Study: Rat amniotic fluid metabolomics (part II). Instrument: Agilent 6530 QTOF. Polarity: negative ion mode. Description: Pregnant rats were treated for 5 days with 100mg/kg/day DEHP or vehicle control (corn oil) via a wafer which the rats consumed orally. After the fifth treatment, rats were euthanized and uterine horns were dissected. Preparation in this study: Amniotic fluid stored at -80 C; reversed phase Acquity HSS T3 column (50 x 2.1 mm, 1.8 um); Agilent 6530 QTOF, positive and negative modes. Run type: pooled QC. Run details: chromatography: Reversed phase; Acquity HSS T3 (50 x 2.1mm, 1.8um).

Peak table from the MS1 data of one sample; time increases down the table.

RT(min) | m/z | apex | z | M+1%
14.59 | 225.065 | 1.8e3 | 2 | 24
14.59 | 134.866 | 1.7e3 | - | -
14.62 | 223.097 | 5.6e3 | - | -
14.62 | 525.271 | 7.4e3 | 1 | 36
14.62 | 225.149 | 2.6e3 | 1 | 23
14.64 | 289.072 | 2.4e3 | - | -
14.68 | 291.123 | 3.2e3 | - | -
14.69 | 134.869 | 1.7e3 | - | -
14.70 | 481.243 | 6.0e3 | 1 | 27
14.76 | 527.214 | 9.9e3 | 1 | 28
14.76 | 227.128 | 1.7e3 | - | -
14.76 | 549.198 | 1.5e3 | 1 | 29
14.80 | 211.133 | 3.5e3 | 1 | 17
14.82 | 248.961 | 1.9e3 | - | -
14.88 | 253.144 | 1.0e4 | 1 | 19
14.88 | 541.265 | 4.7e3 | 1 | 33
14.92 | 215.129 | 2.4e3 | 1 | 17
14.98 | 467.194 | 3.1e3 | 1 | 26
14.99 | 539.250 | 2.5e3 | 1 | 43
15.00 | 224.564 | 1.8e3 | - | -
15.02 | 227.128 | 1.8e3 | - | -
15.02 | 451.200 | 1.6e3 | - | -
15.04 | 134.866 | 1.8e3 | - | -
15.06 | 345.171 | 5.0e3 | 1 | 18
15.06 | 219.847 | 1.4e3 | - | -
15.10 | 289.106 | 2.6e3 | - | -
15.11 | 221.118 | 6.6e3 | 1 | 16
15.11 | 238.078 | 1.9e3 | - | -
15.13 | 291.123 | 2.7e3 | 1 | 19
15.13 | 232.916 | 1.9e3 | - | -
15.13 | 225.066 | 1.9e3 | - | -
15.14 | 193.087 | 7.8e3 | 1 | 15
15.17 | 304.915 | 2.0e3 | - | -
15.17 | 314.104 | 1.9e3 | 1 | 24
15.18 | 488.194 | 3.1e3 | 1 | 37
15.20 | 343.213 | 5.2e3 | 1 | 24
15.22 | 385.170 | 2.7e3 | - | -
15.25 | 779.458 | 4.6e3 | 1 | 48
15.25 | 387.185 | 1.7e3 | - | -
15.30 | 269.079 | 1.5e3 | - | -
15.31 | 333.207 | 2.7e3 | 1 | 28
15.31 | 371.186 | 2.7e3 | - | -
15.36 | 343.212 | 6.4e3 | 1 | 18
15.36 | 251.094 | 3.7e3 | 1 | 20
15.36 | 605.236 | 3.0e3 | 1 | 44
15.36 | 951.421 | 2.2e3 | 1 | 58
15.36 | 265.851 | 2.1e3 | - | -
15.37 | 605.241 | 2.3e3 | 1 | 57
15.37 | 257.820 | 2.1e3 | - | -
15.37 | 370.162 | 6.2e3 | - | -
15.37 | 160.842 | 2.4e3 | - | -
15.37 | 219.847 | 2.0e3 | - | -
15.38 | 436.150 | 6.6e3 | - | -
15.39 | 225.066 | 2.0e3 | - | -
15.40 | 255.822 | 1.9e3 | - | -
15.40 | 205.840 | 1.8e3 | - | -
15.40 | 215.869 | 1.7e3 | - | -
15.40 | 221.843 | 1.5e3 | - | -
15.41 | 425.117 | 7.5e3 | - | -
15.41 | 503.134 | 4.0e3 | 1 | 28
15.41 | 291.123 | 3.9e3 | - | -
15.41 | 437.149 | 2.6e3 | - | -
15.41 | 498.120 | 1.6e3 | 1 | 52
15.42 | 757.307 | 3.2e3 | 1 | 47
15.42 | 571.121 | 1.5e3 | - | -
15.42 | 178.974 | 1.5e3 | - | -
15.42 | 427.117 | 3.2e3 | 1 | 28
15.42 | 565.104 | 2.6e3 | - | -
15.43 | 497.117 | 5.9e3 | - | -
15.43 | 207.836 | 1.8e3 | - | -
15.44 | 426.121 | 1.8e3 | - | -
15.44 | 361.130 | 1.6e3 | - | -
15.44 | 493.106 | 1.6e3 | - | -
15.45 | 173.118 | 2.3e3 | - | -
15.45 | 129.128 | 1.8e3 | - | -
15.47 | 162.839 | 2.2e3 | - | -
15.47 | 313.119 | 1.6e3 | - | -
15.52 | 819.422 | 1.8e3 | 2 | 86
15.54 | 227.128 | 3.1e3 | 1 | 13
15.54 | 249.114 | 2.6e3 | 1 | 21
15.57 | 411.234 | 2.0e3 | - | -
15.63 | 453.216 | 2.1e3 | 1 | 30
15.64 | 313.120 | 2.4e3 | 1 | 34
15.66 | 415.197 | 8.0e3 | 1 | 23
15.66 | 411.237 | 2.8e3 | 1 | 24
15.66 | 401.209 | 1.9e3 | 1 | 30
15.66 | 232.916 | 1.7e3 | - | -
15.67 | 291.123 | 6.0e3 | 1 | 20
15.71 | 293.139 | 5.7e3 | 1 | 21
15.72 | 307.080 | 9.0e3 | 1 | 19
15.72 | 261.075 | 3.9e3 | - | -
15.72 | 329.061 | 2.6e3 | 1 | 19
15.72 | 323.045 | 3.8e3 | 1 | 14
15.72 | 195.103 | 2.3e3 | - | -
15.72 | 501.174 | 1.9e3 | - | -
15.72 | 391.033 | 1.8e3 | - | -
15.73 | 397.170 | 2.5e3 | - | -
15.74 | 309.101 | 1.5e3 | - | -
15.77 | 358.014 | 2.5e3 | - | -
15.77 | 287.046 | 3.6e3 | 1 | 14
15.77 | 521.204 | 2.5e3 | 1 | 40
15.77 | 347.988 | 2.3e3 | - | -
15.77 | 329.012 | 2.0e3 | 1 | 32
15.77 | 349.011 | 1.6e3 | - | -
15.77 | 549.151 | 1.6e3 | 1 | 33
15.77 | 611.125 | 1.5e3 | - | -
15.78 | 359.046 | 7.0e3 | 1 | 24
15.78 | 170.073 | 6.9e3 | 1 | 14
15.78 | 543.138 | 3.2e3 | 1 | 31
15.78 | 325.074 | 2.4e3 | 1 | 25
15.78 | 349.015 | 1.7e3 | - | -
15.79 | 365.062 | 3.3e3 | 1 | 24
15.79 | 427.036 | 3.0e3 | - | -
15.79 | 481.178 | 2.4e3 | - | -
15.80 | 291.123 | 6.9e3 | 1 | 20
15.84 | 278.153 | 1.7e3 | - | -
15.85 | 310.162 | 2.3e3 | - | -
15.86 | 309.078 | 7.9e3 | 1 | 16
15.86 | 371.045 | 2.9e3 | - | -
15.86 | 377.064 | 1.7e3 | 1 | 31
15.87 | 331.156 | 3.3e3 | 1 | 22
15.87 | 299.046 | 1.7e3 | - | -
15.87 | 253.112 | 1.5e3 | - | -
15.88 | 293.139 | 5.5e3 | 1 | 22
15.88 | 134.865 | 1.9e3 | - | -
15.88 | 219.847 | 1.6e3 | - | -
15.91 | 514.285 | 1.5e3 | 1 | 53
15.93 | 481.194 | 4.2e3 | - | -
15.96 | 178.972 | 1.6e3 | - | -
16.04 | 437.163 | 4.4e3 | 1 | 29
16.04 | 257.819 | 1.8e3 | - | -
16.10 | 233.079 | 1.5e3 | - | -
16.11 | 225.065 | 2.1e3 | - | -
16.11 | 229.144 | 1.5e3 | - | -
16.12 | 165.091 | 2.0e3 | - | -
16.13 | 505.265 | 2.1e3 | 1 | 37
16.14 | 179.067 | 1.7e3 | - | -
16.15 | 294.182 | 2.5e3 | - | -
16.17 | 219.847 | 2.0e3 | - | -
16.17 | 411.185 | 1.8e3 | - | -
16.18 | 343.995 | 1.8e3 | - | -
16.19 | 315.085 | 9.6e3 | - | -
16.19 | 305.056 | 3.3e3 | 1 | 17
16.20 | 377.056 | 2.8e3 | 1 | 23
16.21 | 325.201 | 7.8e3 | 1 | 21
16.21 | 383.072 | 1.8e3 | - | -
16.21 | 411.188 | 1.5e3 | - | -
16.22 | 316.088 | 1.9e3 | 1 | 32
16.22 | 267.159 | 1.6e3 | - | -
16.23 | 427.213 | 4.0e3 | 1 | 28
16.26 | 293.139 | 1.0e4 | 1 | 18
16.26 | 775.678 | 5.1e3 | 1 | 21
16.27 | 291.066 | 2.3e3 | - | -
16.27 | 327.218 | 1.8e3 | - | -
16.28 | 347.244 | 8.7e3 | 1 | 21
16.32 | 622.324 | 1.6e3 | 1 | 44
16.35 | 369.221 | 4.3e3 | - | -
16.35 | 435.139 | 2.3e3 | 1 | 30
16.37 | 251.128 | 3.6e3 | 1 | 18
16.38 | 255.120 | 2.3e3 | - | -
16.40 | 443.158 | 2.4e3 | 1 | 28
16.43 | 367.205 | 2.8e3 | 1 | 24
16.43 | 381.157 | 4.5e3 | 1 | 25
16.43 | 253.143 | 3.0e3 | - | -
16.45 | 393.194 | 3.6e3 | - | -
16.45 | 528.264 | 2.8e3 | - | -
16.45 | 455.160 | 1.7e3 | - | -
16.48 | 353.233 | 2.2e3 | - | -
16.49 | 464.301 | 1.7e3 | - | -
16.51 | 331.176 | 1.0e4 | 1 | 17
16.52 | 397.205 | 2.1e3 | - | -
16.52 | 232.914 | 1.8e3 | - | -
16.52 | 351.217 | 1.8e3 | 1 | 27
16.56 | 294.141 | 2.0e3 | - | -
16.56 | 297.125 | 1.7e3 | - | -
16.56 | 211.132 | 1.5e3 | - | -
16.58 | 229.144 | 5.7e3 | 1 | 15
16.58 | 178.973 | 1.5e3 | - | -
16.59 | 393.194 | 2.9e3 | - | -
16.59 | 239.125 | 2.2e3 | - | -
16.59 | 361.173 | 2.0e3 | 1 | 28
16.61 | 263.121 | 1.5e3 | - | -
16.62 | 241.144 | 1.0e4 | 1 | 15
16.62 | 183.139 | 6.6e3 | 1 | 14
16.62 | 455.164 | 1.5e3 | - | -
16.63 | 415.213 | 1.5e3 | - | -
16.63 | 398.936 | 3.6e3 | - | -
16.68 | 232.916 | 2.1e3 | - | -
16.71 | 371.191 | 3.8e3 | 1 | 29
16.72 | 415.215 | 1.6e3 | 1 | 34
16.73 | 369.226 | 6.3e3 | 1 | 24
16.76 | 297.125 | 1.6e3 | 1 | 19
16.79 | 242.944 | 6.3e3 | - | -
16.79 | 443.157 | 2.1e3 | - | -
16.80 | 329.234 | 5.1e3 | 1 | 20
16.80 | 464.302 | 3.7e3 | 1 | 37
16.83 | 624.338 | 1.6e3 | 1 | 40
16.86 | 178.972 | 1.6e3 | - | -
16.89 | 134.891 | 1.5e3 | - | -
16.91 | 369.222 | 2.7e3 | - | -
